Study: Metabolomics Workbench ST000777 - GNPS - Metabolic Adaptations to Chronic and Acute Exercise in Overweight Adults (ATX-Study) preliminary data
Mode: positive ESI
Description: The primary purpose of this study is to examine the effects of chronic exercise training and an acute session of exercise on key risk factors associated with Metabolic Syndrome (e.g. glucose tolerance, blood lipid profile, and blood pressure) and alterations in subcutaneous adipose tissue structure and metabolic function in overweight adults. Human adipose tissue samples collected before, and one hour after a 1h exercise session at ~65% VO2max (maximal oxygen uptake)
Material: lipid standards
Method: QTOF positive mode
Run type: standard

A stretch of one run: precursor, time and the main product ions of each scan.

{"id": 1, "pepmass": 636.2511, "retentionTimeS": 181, "peakList": [[100.1109, 39], [384.9478, 3], [463.0101, 9], [525.0192, 30], [636.2526, 100]]}

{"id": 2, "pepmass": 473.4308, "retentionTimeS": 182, "peakList": [[88.1112, 29], [122.0677, 11], [134.0891, 9], [161.0848, 7], [165.0880, 7], [177.1086, 3], [177.1302, 5], [278.2256, 3], [310.2231, 7], [316.1902, 52], [322.2413, 10], [390.2259, 15], [413.2470, 12], [413.2599, 17], [428.3107, 29], [473.4350, 100]]}

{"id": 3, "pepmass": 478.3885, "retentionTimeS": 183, "peakList": [[88.1141, 38], [417.8894, 3], [478.3891, 100]]}

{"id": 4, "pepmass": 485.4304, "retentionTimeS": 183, "peakList": [[100.1120, 25], [261.0084, 4], [424.9737, 42], [449.2827, 14], [485.4257, 100]]}

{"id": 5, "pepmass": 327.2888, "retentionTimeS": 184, "peakList": [[80.9742, 10], [98.9840, 100], [152.0614, 15], [153.0710, 4], [174.9928, 54], [215.0271, 14], [251.0014, 64], [251.0453, 6], [327.2915, 75]]}

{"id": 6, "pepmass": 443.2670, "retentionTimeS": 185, "peakList": [[309.2141, 63], [339.0231, 7], [365.2446, 6], [383.2314, 3], [383.2507, 6], [408.2568, 5], [443.2640, 100]]}

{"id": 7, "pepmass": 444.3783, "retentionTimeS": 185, "peakList": [[100.1127, 46], [121.0670, 17], [165.0896, 7], [277.2117, 13], [309.2018, 10], [309.2181, 29], [310.2138, 100], [315.1819, 70], [384.2406, 10], [384.2625, 10], [427.3053, 92], [444.3806, 46]]}

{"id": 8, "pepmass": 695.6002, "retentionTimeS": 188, "peakList": [[351.3083, 100], [580.5370, 16], [695.6003, 33]]}

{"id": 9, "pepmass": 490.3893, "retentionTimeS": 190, "peakList": [[83.0861, 3], [100.1114, 28], [455.3316, 10], [490.3828, 100]]}

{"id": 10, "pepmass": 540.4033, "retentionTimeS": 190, "peakList": [[88.1087, 4], [281.0479, 8], [349.2756, 6], [401.0020, 12], [480.2201, 100], [540.3994, 18]]}

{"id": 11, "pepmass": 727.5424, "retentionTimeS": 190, "peakList": [[309.2104, 48], [337.0981, 6], [383.2536, 64], [383.2789, 6], [401.2571, 28], [475.2816, 21], [635.4883, 5], [635.5132, 11], [653.4797, 5], [653.5058, 14], [653.5383, 3], [667.5327, 14], [727.5467, 100]]}

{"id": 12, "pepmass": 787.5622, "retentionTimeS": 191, "peakList": [[309.2107, 24], [383.2459, 10], [401.2548, 6], [443.2644, 99], [635.4874, 8], [653.5030, 8], [727.5412, 34], [787.5582, 100]]}

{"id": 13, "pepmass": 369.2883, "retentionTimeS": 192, "peakList": [[128.9525, 3], [369.2908, 100]]}

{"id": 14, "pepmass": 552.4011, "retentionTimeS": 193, "peakList": [[100.1106, 58], [132.1372, 92], [414.9797, 57], [460.2012, 100]]}

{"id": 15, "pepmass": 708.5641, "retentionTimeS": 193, "peakList": [[347.3122, 16], [364.0851, 66], [413.2722, 53], [536.4254, 100], [648.2380, 22]]}

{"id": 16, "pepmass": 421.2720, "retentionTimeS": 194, "peakList": [[94.9895, 4], [112.9998, 14], [169.0260, 70], [198.9584, 10], [256.9623, 6], [256.9959, 25], [300.9360, 10], [301.0364, 6], [314.0077, 3], [338.9674, 13], [421.2728, 100]]}

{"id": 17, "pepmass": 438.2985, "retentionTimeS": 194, "peakList": [[112.9994, 14], [169.0256, 59], [421.2705, 100], [438.2983, 35]]}

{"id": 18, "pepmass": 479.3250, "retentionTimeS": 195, "peakList": [[59.0625, 9], [88.1125, 17], [479.3214, 100]]}

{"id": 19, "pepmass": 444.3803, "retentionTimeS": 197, "peakList": [[59.0628, 22], [121.0672, 6], [209.1186, 4], [217.9633, 6], [233.1894, 6], [235.9672, 6], [277.2191, 9], [315.1799, 55], [323.9485, 5], [427.3008, 100], [427.3733, 13]]}

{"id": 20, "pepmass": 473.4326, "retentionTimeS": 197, "peakList": [[88.1121, 71], [121.0648, 7], [121.0724, 5], [133.0873, 8], [165.0905, 11], [166.0879, 10], [209.1171, 4], [231.0058, 6], [315.1787, 29], [316.1859, 59], [413.2607, 56], [413.2762, 34], [428.3168, 32], [473.4356, 100]]}

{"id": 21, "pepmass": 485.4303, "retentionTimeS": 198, "peakList": [[100.1124, 36], [100.1234, 14], [102.1265, 2], [215.0303, 7], [365.0016, 39], [424.9108, 14], [427.2911, 14], [444.2540, 25], [485.4290, 100]]}

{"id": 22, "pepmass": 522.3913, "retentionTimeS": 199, "peakList": [[100.1121, 3], [101.1107, 3], [102.1285, 27], [132.1423, 2], [522.3979, 100]]}

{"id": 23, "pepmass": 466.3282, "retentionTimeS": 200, "peakList": [[207.0362, 14], [208.0327, 5], [209.0254, 19], [223.0656, 31], [224.0630, 18], [225.0598, 21], [225.0740, 5], [239.9340, 4], [241.8969, 5], [342.0139, 4], [342.9934, 4], [343.0126, 17], [343.0317, 9], [345.9811, 2], [403.8477, 3], [405.9782, 13], [421.2840, 12], [431.0860, 60], [449.0975, 38], [466.3309, 100]]}

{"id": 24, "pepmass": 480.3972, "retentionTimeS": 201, "peakList": [[59.0631, 39], [60.0660, 4], [60.0843, 4], [88.1136, 45], [89.1161, 15], [169.0237, 5], [223.0675, 4], [358.0374, 2], [360.1624, 4], [421.2770, 7], [480.3961, 100]]}

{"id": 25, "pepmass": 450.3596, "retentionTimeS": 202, "peakList": [[59.0627, 100], [60.0853, 28], [329.9771, 16], [408.2363, 21], [433.1958, 32]]}

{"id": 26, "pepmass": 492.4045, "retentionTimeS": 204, "peakList": [[102.1287, 100], [251.0462, 4], [307.1126, 10], [363.1727, 15], [411.1074, 4], [419.2350, 8], [433.2667, 5], [475.2940, 14], [492.4056, 79]]}

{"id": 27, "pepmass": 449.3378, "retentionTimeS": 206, "peakList": [[59.0624, 24], [389.0034, 2], [389.0175, 2], [389.0356, 1], [449.3381, 100]]}

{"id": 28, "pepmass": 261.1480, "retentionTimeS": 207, "peakList": [[98.9746, 96], [139.0012, 11], [141.0111, 100]]}

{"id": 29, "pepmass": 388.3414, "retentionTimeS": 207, "peakList": [[111.0378, 10], [265.2518, 6], [309.2781, 100], [309.2932, 13], [328.0846, 10], [371.2266, 49], [371.3130, 95]]}

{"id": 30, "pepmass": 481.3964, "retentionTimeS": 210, "peakList": [[88.1143, 100], [89.1161, 38], [90.1144, 5], [256.9579, 37], [256.9957, 18], [300.9805, 50], [413.2597, 47], [421.1559, 59], [481.3934, 63]]}
